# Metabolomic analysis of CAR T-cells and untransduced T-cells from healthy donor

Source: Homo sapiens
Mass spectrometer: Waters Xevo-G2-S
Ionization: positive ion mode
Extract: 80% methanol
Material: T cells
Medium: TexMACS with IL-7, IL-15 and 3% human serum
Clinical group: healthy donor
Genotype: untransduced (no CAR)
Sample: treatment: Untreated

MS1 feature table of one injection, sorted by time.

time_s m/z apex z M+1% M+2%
1124 712.062 4.9e4 - - -
1124 485.676 4.6e4 - - -
1124 725.501 4.5e4 - - -
1124 772.592 4.3e4 - - -
1124 483.684 4.0e4 - - -
1124 453.244 3.1e4 - - -
1126 692.022 2.6e5 2 69 -
1126 163.051 1.2e5 - - -
1126 702.486 9.2e4 - - -
1126 684.020 8.7e4 - - -
1126 689.550 8.2e4 2 53 -
1126 668.032 6.4e4 - - -
1126 816.639 4.3e4 - - -
1126 235.650 4.2e4 - - -
1126 153.066 4.1e4 - - -
1126 470.663 3.8e4 - - -
1126 832.639 3.1e4 - - -
1126 497.276 2.8e4 - - -
1127 636.444 1.3e5 2 69 -
1127 680.475 1.3e5 2 80 -
1127 658.456 1.2e5 1 47 -
1127 481.299 1.2e5 1 20 -
1127 1233.924 1.1e5 1 65 -
1127 639.992 1.1e5 - - -
1127 662.006 1.0e5 - - -
1127 623.502 9.4e4 2 78 -
1127 1277.956 8.8e4 1 66 -
1127 1228.968 7.6e4 - - -
1127 1249.900 7.0e4 1 69 -
1127 659.539 6.3e4 - - -
1127 646.021 6.3e4 - - -
1127 1273.001 5.9e4 - - -
1127 1293.931 5.8e4 1 65 -
1127 301.163 5.6e4 - - -
1127 688.571 3.1e4 - - -
1127 343.160 2.9e4 - - -
1128 1189.897 1.5e5 1 64 -
1128 614.427 1.2e5 1 41 -
1128 601.491 1.1e5 - - -
1128 617.976 1.1e5 - - -
